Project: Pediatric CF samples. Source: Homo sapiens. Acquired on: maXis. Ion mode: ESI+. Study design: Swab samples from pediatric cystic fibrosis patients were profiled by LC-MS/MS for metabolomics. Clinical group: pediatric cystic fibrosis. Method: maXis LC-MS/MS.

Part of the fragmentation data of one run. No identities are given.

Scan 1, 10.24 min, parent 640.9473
115.1118 / 228, 173.1515 / 704, 185.1385 / 187, 231.1937 / 130, 325.1955 / 424, 330.2450 / 156, 337.1063 / 437, 338.1109 / 145, 369.2689 / 126, 372.2561 / 127, 637.9660 / 161, 638.5253 / 230, 639.4396 / 248, 640.9496 / 999

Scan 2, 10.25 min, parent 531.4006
145.1028 / 67, 147.1178 / 62, 161.0885 / 50, 178.1220 / 43, 211.1742 / 43, 212.2079 / 56, 219.1365 / 49, 261.1538 / 109, 275.1614 / 999, 276.1662 / 204, 277.1758 / 60, 471.3715 / 57, 528.4335 / 75, 529.4883 / 49

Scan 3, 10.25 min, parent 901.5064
199.1678 / 62, 209.1548 / 59, 215.1750 / 65, 283.2602 / 156, 284.2694 / 85, 508.1275 / 68, 529.3719 / 60, 897.6862 / 146, 897.7283 / 109, 898.6727 / 141, 899.4949 / 61, 899.6896 / 244, 899.7704 / 98, 901.5056 / 999

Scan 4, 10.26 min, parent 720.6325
115.0773 / 53, 117.0907 / 122, 175.1306 / 73, 215.1456 / 65, 283.2623 / 999, 284.2701 / 180, 333.1699 / 62, 389.2720 / 62, 435.2875 / 65, 505.3331 / 51, 679.4625 / 56, 717.4875 / 77, 717.5372 / 59, 718.5550 / 64

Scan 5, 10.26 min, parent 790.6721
184.0735 / 148, 260.2391 / 80, 291.2322 / 68, 309.2777 / 999, 310.2810 / 155, 311.2890 / 81, 337.1003 / 51, 365.1348 / 93, 728.5208 / 46, 787.5288 / 175, 787.6047 / 45, 788.5345 / 115, 788.6036 / 57, 790.6813 / 92

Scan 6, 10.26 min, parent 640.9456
115.1119 / 229, 161.1337 / 153, 173.1523 / 550, 177.1080 / 160, 231.1962 / 347, 243.1766 / 126, 293.1710 / 131, 325.1979 / 303, 332.2338 / 142, 337.1029 / 331, 387.2843 / 125, 622.5856 / 118, 639.4048 / 194, 640.9501 / 999

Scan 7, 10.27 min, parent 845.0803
117.0895 / 219, 175.1311 / 304, 186.1236 / 304, 215.1435 / 379, 273.1870 / 284, 302.2072 / 267, 389.2516 / 228, 447.2968 / 261, 505.3331 / 281, 621.4176 / 320, 842.0978 / 257, 842.6056 / 648, 843.1035 / 219, 845.0863 / 999

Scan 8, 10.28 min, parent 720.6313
115.0735 / 68, 117.0896 / 79, 135.1187 / 60, 184.0703 / 58, 233.1733 / 82, 283.2609 / 999, 284.2677 / 95, 447.2924 / 55, 561.4232 / 64, 563.3810 / 51, 679.4736 / 51, 717.5226 / 71, 718.4809 / 63, 720.6219 / 78

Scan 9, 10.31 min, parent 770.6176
117.0886 / 116, 159.1167 / 84, 173.1140 / 73, 184.0724 / 76, 260.2339 / 68, 283.2597 / 187, 293.2045 / 75, 345.2143 / 71, 679.4547 / 69, 709.5231 / 71, 767.5170 / 92, 767.5785 / 87, 768.5750 / 110, 770.6190 / 999

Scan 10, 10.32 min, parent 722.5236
117.0897 / 137, 184.0748 / 109, 186.1237 / 110, 233.1741 / 127, 283.2613 / 999, 284.2638 / 286, 367.2607 / 113, 411.3587 / 125, 445.2705 / 99, 679.4616 / 142, 719.5114 / 149, 720.5203 / 246, 720.5717 / 174, 720.6366 / 515

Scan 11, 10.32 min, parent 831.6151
157.1192 / 123, 175.1325 / 314, 233.1739 / 190, 309.2772 / 661, 337.1036 / 531, 407.2954 / 188, 448.2922 / 107, 517.3823 / 999, 518.3898 / 299, 519.3671 / 138, 668.6109 / 115, 828.6826 / 107, 829.6290 / 517, 831.6097 / 140

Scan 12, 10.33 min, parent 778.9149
117.0924 / 386, 157.1229 / 469, 175.1309 / 999, 233.1748 / 777, 244.1659 / 219, 291.2248 / 240, 293.2115 / 213, 302.2092 / 230, 367.2687 / 240, 447.2882 / 262, 465.3765 / 508, 505.3427 / 282, 563.3905 / 306, 738.4943 / 215

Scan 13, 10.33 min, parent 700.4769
95.0844 / 126, 184.0731 / 150, 247.2421 / 125, 302.1357 / 187, 309.2780 / 161, 320.1172 / 128, 320.1458 / 164, 417.2353 / 153, 445.2575 / 120, 630.5463 / 223, 641.4558 / 121, 697.5516 / 307, 698.5605 / 362, 700.4707 / 999

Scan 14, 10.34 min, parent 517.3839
133.0994 / 68, 181.0462 / 42, 233.1132 / 999, 234.1171 / 135, 235.1297 / 453, 236.1326 / 69, 261.1450 / 45, 515.3589 / 47, 517.3820 / 191

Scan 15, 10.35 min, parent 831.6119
175.1309 / 244, 233.1743 / 366, 291.2261 / 149, 309.2788 / 697, 337.0990 / 230, 517.3860 / 480, 519.3651 / 181, 519.4008 / 185, 680.4521 / 148, 828.6068 / 163, 828.6905 / 157, 829.5603 / 395, 829.6277 / 999, 830.0561 / 229

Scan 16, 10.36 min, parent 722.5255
117.0904 / 227, 133.0853 / 89, 157.1216 / 104, 175.1321 / 103, 175.1494 / 94, 233.1729 / 212, 283.2616 / 999, 505.3304 / 159, 679.4618 / 113, 719.4963 / 102, 719.5645 / 132, 720.4857 / 99, 720.5474 / 179, 720.6323 / 521

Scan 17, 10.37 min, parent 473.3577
93.0712 / 96, 149.1317 / 67, 191.1038 / 67, 191.1774 / 90, 222.9776 / 92, 285.2228 / 100, 315.1394 / 77, 337.0784 / 66, 338.1078 / 54, 473.3552 / 999

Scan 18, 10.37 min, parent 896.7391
115.0745 / 50, 133.0905 / 65, 183.2097 / 77, 283.2609 / 999, 284.2641 / 174, 327.2295 / 52, 341.2103 / 67, 350.2040 / 56, 351.2258 / 54, 681.5127 / 57, 893.6046 / 79, 893.6717 / 68, 894.6545 / 113, 896.7353 / 384

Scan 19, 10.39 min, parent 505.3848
95.0825 / 55, 164.9185 / 59, 184.8850 / 39, 213.1661 / 47, 221.1096 / 47, 226.9447 / 45, 257.2222 / 41, 329.2861 / 53, 350.2912 / 49, 395.2270 / 39, 461.2911 / 69, 502.3412 / 61, 505.3804 / 999

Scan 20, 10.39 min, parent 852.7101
109.0282 / 51, 199.1726 / 67, 283.2632 / 999, 284.2683 / 168, 315.2793 / 49, 337.1052 / 51, 356.0675 / 87, 565.4280 / 54, 848.6783 / 67, 849.6713 / 124, 849.7278 / 65, 850.5674 / 115, 850.6905 / 87, 852.7104 / 353

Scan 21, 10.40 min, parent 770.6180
117.0855 / 72, 123.0780 / 69, 167.1007 / 85, 199.1666 / 75, 260.2361 / 110, 283.2564 / 72, 284.2589 / 106, 285.2691 / 140, 337.1016 / 86, 459.3426 / 142, 767.5630 / 153, 767.6332 / 85, 768.5598 / 173, 770.6156 / 999

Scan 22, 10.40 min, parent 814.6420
117.0925 / 87, 157.1248 / 116, 175.1329 / 150, 283.2625 / 206, 353.0033 / 90, 365.1298 / 85, 475.3772 / 99, 531.4196 / 93, 563.3751 / 108, 679.4459 / 91, 811.5207 / 106, 811.5939 / 132, 812.6564 / 104, 814.6367 / 999

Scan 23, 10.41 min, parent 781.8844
117.0905 / 956, 157.1275 / 272, 175.1304 / 999, 233.1729 / 881, 244.1619 / 272, 389.2460 / 433, 447.2998 / 488, 465.3749 / 559, 505.3313 / 359, 621.4191 / 382, 679.4593 / 488, 737.5078 / 363, 779.5526 / 457, 779.5880 / 432

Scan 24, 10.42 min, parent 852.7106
177.1136 / 48, 199.1771 / 46, 283.2623 / 999, 284.2652 / 153, 849.6726 / 43, 852.7115 / 280

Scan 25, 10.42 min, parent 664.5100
115.1103 / 240, 117.0918 / 209, 173.1536 / 999, 185.1393 / 161, 227.1659 / 163, 227.1995 / 253, 231.1969 / 352, 269.2452 / 171, 283.2702 / 270, 307.2507 / 205, 365.1298 / 256, 661.4613 / 579, 662.4586 / 311, 662.5452 / 208

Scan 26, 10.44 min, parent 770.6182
160.1191 / 87, 161.1341 / 181, 175.1339 / 138, 199.1645 / 219, 278.2504 / 127, 283.2616 / 152, 284.2645 / 167, 293.2137 / 154, 505.3304 / 116, 767.5649 / 91, 768.4682 / 94, 768.5618 / 100, 768.6437 / 88, 770.6180 / 999

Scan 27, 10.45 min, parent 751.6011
135.1181 / 64, 309.1697 / 68, 309.2794 / 174, 310.2833 / 139, 311.2936 / 278, 337.3257 / 67, 411.2777 / 80, 465.3242 / 67, 748.5103 / 90, 748.5447 / 71, 748.5800 / 91, 749.5610 / 111, 749.6043 / 102, 751.5992 / 999

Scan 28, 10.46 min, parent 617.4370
109.0693 / 60, 133.0833 / 45, 217.1156 / 50, 269.2375 / 60, 283.2628 / 104, 292.2314 / 44, 301.1697 / 53, 311.2969 / 142, 333.1720 / 294, 334.1682 / 81, 411.3560 / 48, 614.4334 / 107, 615.4508 / 116, 617.4410 / 999

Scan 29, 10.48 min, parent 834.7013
117.0890 / 62, 175.1323 / 47, 309.2772 / 999, 310.2802 / 173, 315.2901 / 42, 834.6994 / 239

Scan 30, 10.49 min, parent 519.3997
95.0839 / 73, 113.0607 / 97, 149.1273 / 87, 157.1217 / 89, 171.1355 / 155, 191.1429 / 73, 217.1174 / 188, 233.0637 / 80, 233.1097 / 89, 235.1285 / 999, 236.1340 / 86, 389.3107 / 68, 517.3823 / 165, 519.3984 / 184

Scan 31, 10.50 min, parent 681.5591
111.1217 / 65, 199.1679 / 157, 207.1017 / 67, 283.2660 / 88, 337.1050 / 387, 338.1071 / 125, 365.1360 / 999, 366.1371 / 414, 367.1404 / 78, 369.2365 / 157, 397.2745 / 68, 679.5058 / 135, 679.5508 / 140, 681.5634 / 950

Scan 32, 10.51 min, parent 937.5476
135.1137 / 24, 283.2586 / 24, 307.2602 / 24, 395.0201 / 20, 396.0322 / 23, 413.0315 / 36, 417.2846 / 17, 526.1597 / 26, 597.4144 / 26, 934.6874 / 19, 935.5364 / 292, 935.6810 / 24, 935.7563 / 23, 937.5485 / 999

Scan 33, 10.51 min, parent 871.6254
117.0917 / 831, 157.1234 / 553, 175.1315 / 999, 186.1233 / 708, 233.1747 / 696, 244.1649 / 428, 273.1862 / 402, 360.2485 / 408, 447.2909 / 503, 563.3792 / 419, 621.4201 / 634, 737.5008 / 596, 868.6890 / 475, 869.6619 / 811

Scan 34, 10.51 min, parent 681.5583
95.0857 / 46, 235.1675 / 43, 283.2611 / 86, 335.1902 / 57, 337.1023 / 539, 338.1047 / 126, 365.1331 / 864, 366.1373 / 134, 369.2383 / 48, 493.3844 / 60, 678.4771 / 43, 679.4835 / 110, 679.5308 / 100, 681.5623 / 999

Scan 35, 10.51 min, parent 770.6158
117.0905 / 57, 153.1582 / 53, 199.1693 / 82, 233.1798 / 57, 283.2641 / 79, 284.2593 / 119, 337.2928 / 54, 349.2526 / 49, 487.3122 / 92, 597.4756 / 60, 699.5029 / 49, 702.5909 / 49, 767.5469 / 74, 770.6165 / 999

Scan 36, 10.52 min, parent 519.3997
131.0910 / 91, 133.1013 / 87, 152.1087 / 73, 157.1153 / 99, 175.1534 / 89, 233.1133 / 98, 235.1287 / 999, 235.1871 / 81, 236.1313 / 202, 245.1473 / 93, 279.1639 / 96, 425.1578 / 82, 517.3925 / 87, 519.3987 / 301

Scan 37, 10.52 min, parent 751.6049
111.0503 / 88, 271.2641 / 86, 309.2736 / 187, 310.2807 / 106, 311.2913 / 503, 465.3222 / 124, 469.2902 / 89, 471.3138 / 96, 747.5547 / 100, 748.6066 / 88, 749.5256 / 213, 749.5692 / 159, 749.6022 / 156, 751.6014 / 999

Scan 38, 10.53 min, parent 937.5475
233.1780 / 16, 395.0269 / 15, 396.0284 / 19, 397.0302 / 15, 413.0326 / 60, 414.0461 / 36, 470.1041 / 31, 525.1566 / 39, 526.1646 / 22, 933.7421 / 13, 935.5320 / 327, 935.6167 / 27, 935.6971 / 22, 937.5473 / 999

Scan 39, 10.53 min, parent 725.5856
199.1693 / 68, 283.2618 / 174, 284.2652 / 127, 285.2643 / 56, 371.2393 / 52, 389.2466 / 54, 438.2863 / 56, 447.2885 / 80, 496.3265 / 71, 525.3472 / 90, 563.3689 / 94, 621.4178 / 86, 680.4590 / 52, 725.5880 / 999

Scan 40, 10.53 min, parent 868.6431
117.0894 / 234, 157.1204 / 295, 159.1361 / 270, 175.1332 / 999, 186.1228 / 296, 233.1741 / 391, 291.2154 / 301, 292.2115 / 246, 299.7284 / 307, 407.2958 / 251, 523.3832 / 299, 621.4166 / 284, 865.6706 / 217, 868.6411 / 364

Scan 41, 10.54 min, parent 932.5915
393.0075 / 214, 395.0241 / 999, 411.0154 / 334, 413.0321 / 928, 414.0342 / 188, 467.0831 / 219, 469.0938 / 939, 470.0996 / 355, 523.1408 / 209, 525.1546 / 699, 526.1591 / 193, 581.2263 / 231, 655.2983 / 245, 711.3498 / 162

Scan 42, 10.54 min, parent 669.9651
115.1135 / 76, 173.1508 / 308, 175.1352 / 100, 217.1552 / 77, 232.1956 / 111, 244.1659 / 77, 296.3008 / 88, 325.1931 / 106, 327.1932 / 104, 365.1321 / 163, 369.2580 / 84, 667.5026 / 228, 667.9945 / 99, 669.9630 / 999

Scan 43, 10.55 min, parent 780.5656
117.0906 / 563, 157.1203 / 367, 175.1321 / 792, 233.1747 / 999, 291.2163 / 580, 371.0966 / 517, 372.1001 / 328, 389.2529 / 342, 447.2904 / 329, 465.3749 / 305, 467.3042 / 328, 496.3265 / 338, 679.4631 / 345, 737.5006 / 428

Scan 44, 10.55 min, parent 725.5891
175.1384 / 44, 199.1688 / 119, 283.2602 / 85, 284.2643 / 61, 389.2459 / 63, 447.2948 / 76, 496.3290 / 66, 505.3310 / 46, 563.3771 / 105, 621.4177 / 46, 622.4190 / 48, 679.4603 / 58, 723.5800 / 49, 725.5876 / 999

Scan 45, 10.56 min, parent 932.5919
395.0228 / 963, 396.0248 / 176, 411.0182 / 203, 413.0328 / 895, 414.0367 / 193, 469.0956 / 999, 470.1038 / 200, 525.1593 / 694, 526.1641 / 260, 581.2190 / 314, 655.2997 / 280, 656.2972 / 171, 711.3512 / 244, 841.4945 / 242

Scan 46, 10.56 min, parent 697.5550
141.0938 / 74, 151.0723 / 82, 159.1137 / 71, 192.1977 / 74, 211.1271 / 74, 381.2249 / 95, 383.2126 / 116, 387.2471 / 282, 388.2595 / 107, 415.2063 / 107, 669.4630 / 78, 695.4560 / 90, 695.5429 / 395, 697.5522 / 999

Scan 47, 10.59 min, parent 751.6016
126.1008 / 54, 187.1098 / 53, 227.2000 / 75, 239.1430 / 58, 309.2800 / 83, 310.2815 / 132, 311.2970 / 206, 343.2257 / 65, 726.4974 / 61, 748.6312 / 60, 749.5106 / 58, 749.5903 / 97, 749.6646 / 63, 751.6038 / 999

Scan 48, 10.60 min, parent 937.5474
283.2642 / 37, 307.2600 / 35, 395.0177 / 16, 397.0317 / 29, 413.0302 / 29, 414.0325 / 23, 469.0975 / 25, 470.0926 / 38, 525.1605 / 16, 526.1620 / 19, 935.5352 / 129, 935.6539 / 31, 935.7462 / 25, 937.5470 / 999

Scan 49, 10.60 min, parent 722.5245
117.0901 / 101, 157.1222 / 101, 175.1321 / 151, 186.1256 / 66, 233.1737 / 111, 244.1693 / 64, 283.2625 / 999, 284.2657 / 195, 438.7896 / 82, 447.2849 / 81, 563.3811 / 74, 621.4202 / 75, 679.4573 / 69, 720.6287 / 473

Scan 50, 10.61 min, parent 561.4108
95.0843 / 58, 131.0806 / 37, 147.0800 / 36, 255.2311 / 33, 256.2289 / 43, 275.1197 / 38, 282.2799 / 40, 303.1928 / 42, 305.1719 / 34, 383.3351 / 32, 516.4294 / 34, 559.3851 / 95, 559.5129 / 211, 561.4086 / 999

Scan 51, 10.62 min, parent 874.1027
117.0915 / 166, 186.1234 / 284, 215.1452 / 223, 244.1640 / 186, 273.1857 / 260, 447.2924 / 167, 505.3324 / 229, 563.3799 / 192, 621.4225 / 159, 679.4567 / 189, 871.1221 / 408, 871.6252 / 750, 872.1290 / 232, 874.1021 / 999

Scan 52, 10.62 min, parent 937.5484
224.1570 / 23, 331.1575 / 21, 395.0300 / 32, 396.0300 / 28, 414.0352 / 29, 496.3256 / 26, 525.1577 / 22, 582.2184 / 24, 656.2864 / 37, 883.4977 / 23, 933.8076 / 27, 935.5349 / 180, 935.6858 / 36, 937.5496 / 999

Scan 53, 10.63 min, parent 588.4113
117.0905 / 711, 157.1196 / 602, 175.1333 / 690, 307.1866 / 775, 331.2063 / 490, 389.2512 / 711, 397.3360 / 512, 398.3516 / 809, 438.2802 / 597, 438.7816 / 465, 447.2934 / 999, 505.3271 / 919, 563.3800 / 834, 586.4603 / 575

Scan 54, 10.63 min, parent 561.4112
123.1142 / 30, 197.0858 / 37, 203.1808 / 31, 217.2028 / 31, 249.1161 / 44, 255.2310 / 115, 262.1081 / 30, 275.1536 / 60, 310.3220 / 29, 501.3832 / 29, 559.3940 / 60, 559.4451 / 37, 559.5178 / 237, 561.4143 / 999

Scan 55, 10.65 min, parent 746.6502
309.2781 / 999, 310.2823 / 118, 311.2879 / 137, 743.5457 / 60

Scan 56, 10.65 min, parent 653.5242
93.0703 / 41, 109.1005 / 45, 139.1116 / 44, 151.1130 / 92, 209.1150 / 59, 337.1028 / 999, 338.1056 / 282, 345.2375 / 68, 361.2395 / 95, 362.2376 / 77, 401.2301 / 100, 651.4525 / 62, 651.5193 / 152, 653.5324 / 568

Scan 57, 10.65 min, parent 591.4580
115.0779 / 114, 149.0567 / 187, 307.1878 / 999, 313.1940 / 149, 319.1888 / 183, 389.2477 / 125, 409.2669 / 157, 409.7703 / 122, 447.2912 / 229, 563.3798 / 201, 588.5519 / 143, 589.4420 / 153, 589.7199 / 114, 591.4596 / 554

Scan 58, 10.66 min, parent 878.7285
111.1189 / 109, 175.1309 / 139, 177.1088 / 91, 283.2646 / 97, 309.2805 / 999, 310.2775 / 175, 365.1614 / 81, 874.0920 / 323, 874.6027 / 979, 875.1034 / 848, 875.6131 / 494, 876.1046 / 115, 876.6726 / 107, 878.7287 / 377

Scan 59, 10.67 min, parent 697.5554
109.0990 / 78, 255.2318 / 80, 291.2355 / 85, 345.2081 / 72, 359.2137 / 79, 377.2280 / 69, 387.2507 / 365, 412.2867 / 77, 417.2187 / 119, 629.4106 / 147, 630.4161 / 152, 695.5196 / 170, 695.5557 / 261, 697.5539 / 999

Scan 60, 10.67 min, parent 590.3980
117.0893 / 224, 175.1330 / 153, 305.1642 / 105, 319.1875 / 153, 331.2034 / 120, 389.2510 / 206, 409.2636 / 147, 447.2899 / 130, 505.3311 / 150, 563.3788 / 221, 587.4196 / 121, 587.5490 / 185, 588.5573 / 102, 590.3993 / 999

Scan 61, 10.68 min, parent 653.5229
209.1152 / 63, 211.0916 / 44, 337.1025 / 999, 338.1061 / 232, 345.2391 / 78, 401.2238 / 62, 650.5011 / 50, 651.5115 / 187, 653.5258 / 374

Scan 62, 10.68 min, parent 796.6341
117.0937 / 92, 121.1006 / 101, 283.1733 / 107, 311.2898 / 110, 312.2896 / 127, 378.2923 / 93, 397.2913 / 96, 437.3384 / 106, 629.4101 / 99, 677.4908 / 99, 792.5859 / 116, 794.0668 / 102, 794.5405 / 185, 796.6342 / 999

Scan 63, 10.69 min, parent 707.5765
277.2141 / 65, 279.2318 / 52, 283.2359 / 50, 283.2621 / 54, 310.2828 / 88, 311.2951 / 288, 312.2934 / 79, 365.1342 / 999, 366.1419 / 270, 391.2040 / 68, 533.4144 / 60, 705.4827 / 145, 705.5236 / 133, 707.5746 / 918

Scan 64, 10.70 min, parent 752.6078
184.0728 / 69, 215.1731 / 75, 309.2737 / 88, 310.2823 / 107, 311.2923 / 240, 312.2923 / 80, 343.2157 / 64, 407.3603 / 66, 431.3294 / 76, 471.3064 / 86, 749.5461 / 78, 749.5969 / 120, 750.5108 / 71, 752.6058 / 999

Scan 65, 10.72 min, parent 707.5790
195.1026 / 70, 307.2667 / 71, 309.2816 / 115, 310.2805 / 63, 311.2934 / 238, 345.2462 / 84, 365.1320 / 999, 366.1415 / 153, 367.1314 / 83, 397.2894 / 69, 571.4365 / 61, 705.5218 / 119, 705.5640 / 63, 707.5793 / 777

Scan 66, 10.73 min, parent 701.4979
107.0846 / 92, 265.1359 / 73, 309.2763 / 999, 310.2802 / 341, 311.2930 / 148, 312.2975 / 73, 387.2477 / 517, 417.2210 / 279, 418.2426 / 82, 698.4899 / 383, 698.5607 / 209, 698.9882 / 219, 699.5510 / 269, 701.4972 / 591

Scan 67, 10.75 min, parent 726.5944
175.1341 / 84, 331.2022 / 89, 389.2519 / 83, 409.2628 / 80, 438.2932 / 103, 467.8064 / 91, 487.3260 / 80, 496.3181 / 87, 505.3360 / 95, 563.3719 / 134, 621.4274 / 86, 679.4669 / 106, 723.5918 / 91, 726.5953 / 999

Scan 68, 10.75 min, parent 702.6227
261.1491 / 87, 309.2805 / 999, 310.2817 / 175, 311.2936 / 376, 365.1335 / 158, 387.2495 / 174, 417.2259 / 88, 545.4142 / 75, 698.4937 / 71, 698.9832 / 157, 699.4951 / 236, 699.5540 / 227, 699.9879 / 63, 700.5560 / 91

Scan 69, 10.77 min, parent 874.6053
117.0906 / 626, 157.1229 / 462, 175.1301 / 515, 186.1211 / 376, 233.1732 / 443, 309.2764 / 388, 447.2914 / 370, 679.4562 / 380, 680.4620 / 310, 871.1274 / 999, 871.6260 / 587, 872.1277 / 601, 872.6348 / 458, 874.6108 / 945

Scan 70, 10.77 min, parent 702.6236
309.2780 / 999, 310.2788 / 288, 311.2957 / 337, 365.1374 / 101, 387.2484 / 316, 417.2259 / 132, 419.2311 / 105, 698.4891 / 79, 698.9822 / 305, 699.4857 / 313, 699.5587 / 185, 699.9839 / 68, 700.5572 / 153, 700.6152 / 77

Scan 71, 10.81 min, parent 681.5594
283.2604 / 38, 284.2687 / 45, 285.2651 / 40, 337.1026 / 298, 338.1075 / 97, 365.1330 / 809, 366.1368 / 159, 401.2277 / 33, 678.5281 / 38, 679.4998 / 48, 681.5609 / 999

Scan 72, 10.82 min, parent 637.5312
89.0572 / 46, 105.0714 / 51, 158.9669 / 46, 159.1161 / 54, 193.1158 / 52, 199.1666 / 185, 227.1960 / 53, 325.1924 / 117, 337.1057 / 218, 366.1417 / 72, 634.4576 / 63, 635.4166 / 60, 635.5104 / 181, 637.5358 / 999

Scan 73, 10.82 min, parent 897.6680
157.1216 / 284, 175.1345 / 228, 233.1743 / 346, 291.2219 / 225, 307.2644 / 304, 407.3092 / 221, 442.3386 / 267, 447.2928 / 359, 621.4137 / 235, 679.4550 / 295, 893.6287 / 247, 894.7032 / 423, 895.6697 / 581, 897.6782 / 999

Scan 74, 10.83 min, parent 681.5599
283.2614 / 46, 284.2652 / 53, 285.2661 / 31, 337.1018 / 324, 338.1063 / 100, 365.1339 / 735, 366.1370 / 179, 399.2117 / 34, 679.4943 / 38, 679.5372 / 76, 681.5628 / 999

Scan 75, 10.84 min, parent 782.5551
115.0757 / 250, 117.0899 / 578, 157.1208 / 426, 175.1321 / 999, 186.1237 / 345, 233.1746 / 639, 309.2787 / 312, 337.1039 / 254, 496.3258 / 438, 505.3310 / 432, 525.3479 / 335, 621.4127 / 420, 679.4615 / 251, 737.5051 / 314

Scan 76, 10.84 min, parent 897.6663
117.0902 / 322, 157.1229 / 292, 175.1315 / 720, 215.1422 / 235, 217.1810 / 228, 227.1698 / 244, 233.1738 / 371, 307.2597 / 212, 445.2779 / 269, 563.3763 / 267, 737.5034 / 260, 894.7147 / 433, 895.6611 / 628, 897.6675 / 999

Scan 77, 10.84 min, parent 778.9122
117.0915 / 496, 157.1197 / 581, 175.1334 / 999, 186.1219 / 288, 233.1742 / 786, 291.2169 / 333, 367.2630 / 213, 389.2426 / 219, 427.2897 / 227, 447.2914 / 340, 505.3361 / 211, 563.3704 / 318, 737.5015 / 298, 775.5621 / 239

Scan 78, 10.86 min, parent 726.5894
233.1721 / 54, 283.2642 / 57, 284.2605 / 70, 389.2492 / 86, 438.2831 / 101, 438.7829 / 78, 447.2916 / 112, 467.3037 / 177, 505.3313 / 56, 525.3450 / 80, 621.4154 / 91, 723.5691 / 105, 724.5690 / 90, 726.5895 / 999

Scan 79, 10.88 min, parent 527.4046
86.0658 / 45, 118.0465 / 42, 121.0970 / 44, 193.1224 / 62, 243.1341 / 999, 244.1381 / 100, 245.1392 / 119, 334.9964 / 46, 525.3537 / 58, 525.4011 / 145, 527.4051 / 589

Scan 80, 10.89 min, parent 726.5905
283.2625 / 63, 331.2072 / 43, 387.2458 / 47, 389.2448 / 71, 409.2703 / 78, 438.2827 / 95, 447.2866 / 67, 467.3059 / 56, 467.8067 / 66, 525.8499 / 68, 679.4516 / 41, 723.5681 / 106, 724.5757 / 68, 726.5907 / 999

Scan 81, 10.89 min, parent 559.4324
235.1202 / 42, 261.1418 / 149, 273.1449 / 47, 275.1611 / 999, 276.1649 / 193, 303.1891 / 162, 304.1949 / 61, 412.3676 / 47, 557.4128 / 46, 559.4263 / 260

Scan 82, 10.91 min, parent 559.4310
261.1500 / 42, 275.1591 / 999, 276.1663 / 127, 303.1911 / 79, 411.3591 / 70, 559.4310 / 184

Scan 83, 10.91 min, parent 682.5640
217.1590 / 53, 337.1059 / 213, 338.1096 / 87, 365.1340 / 717, 366.1391 / 272, 366.1962 / 36, 367.1325 / 69, 399.2139 / 67, 401.2256 / 137, 429.2557 / 41, 643.4268 / 40, 679.5447 / 130, 680.5471 / 64, 682.5656 / 999

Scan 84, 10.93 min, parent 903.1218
117.0911 / 173, 157.1231 / 142, 175.1317 / 199, 186.1229 / 192, 215.1426 / 229, 244.1657 / 154, 273.1831 / 189, 447.2890 / 179, 505.3349 / 190, 621.4118 / 140, 900.1427 / 317, 900.6459 / 571, 901.1484 / 226, 903.1240 / 999

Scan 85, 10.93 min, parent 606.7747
117.0922 / 924, 175.1307 / 999, 186.1228 / 324, 291.2097 / 431, 319.1874 / 849, 331.2058 / 316, 351.2247 / 376, 389.2471 / 864, 447.2885 / 874, 448.3020 / 367, 505.3329 / 417, 563.3732 / 645, 603.4540 / 852, 604.4593 / 728

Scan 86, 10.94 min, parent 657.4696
217.1171 / 144, 305.1711 / 132, 309.2808 / 454, 310.2718 / 119, 311.2914 / 146, 345.2374 / 356, 365.1280 / 117, 401.2253 / 999, 402.2437 / 159, 403.2447 / 448, 411.3566 / 136, 654.5317 / 255, 655.4984 / 371, 657.4619 / 685

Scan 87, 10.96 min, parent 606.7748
117.0916 / 343, 157.1223 / 342, 175.1333 / 288, 233.1731 / 264, 244.1603 / 327, 319.1870 / 438, 320.1931 / 365, 389.2475 / 421, 438.2860 / 253, 447.2910 / 545, 505.3364 / 420, 563.3734 / 682, 603.4501 / 999, 604.4565 / 281

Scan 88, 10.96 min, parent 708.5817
107.0877 / 41, 139.1094 / 42, 217.0902 / 41, 227.2010 / 53, 309.2760 / 56, 312.2943 / 92, 365.0966 / 47, 365.1341 / 999, 366.1400 / 181, 541.4714 / 42, 643.4256 / 79, 706.5107 / 66, 706.5540 / 54, 708.5810 / 718

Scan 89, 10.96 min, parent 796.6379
135.1190 / 72, 177.1133 / 56, 227.1378 / 58, 227.1990 / 324, 233.0769 / 59, 310.2789 / 63, 311.2907 / 115, 337.1033 / 256, 338.1071 / 65, 483.3800 / 220, 484.3829 / 70, 793.5729 / 64, 794.5659 / 105, 796.6329 / 999

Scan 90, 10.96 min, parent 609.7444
115.0782 / 168, 175.1326 / 182, 233.1672 / 177, 331.2080 / 225, 380.2410 / 184, 389.2540 / 400, 438.2869 / 295, 447.2908 / 204, 505.3301 / 426, 563.3765 / 320, 564.3802 / 179, 607.4661 / 253, 607.5176 / 355, 609.7448 / 999

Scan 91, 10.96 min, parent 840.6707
175.1340 / 200, 177.1117 / 122, 183.1028 / 110, 227.1989 / 457, 310.2838 / 131, 337.2947 / 111, 365.1351 / 191, 496.3179 / 109, 509.3824 / 104, 795.5519 / 144, 836.6880 / 124, 837.6202 / 214, 837.6582 / 202, 840.6606 / 999
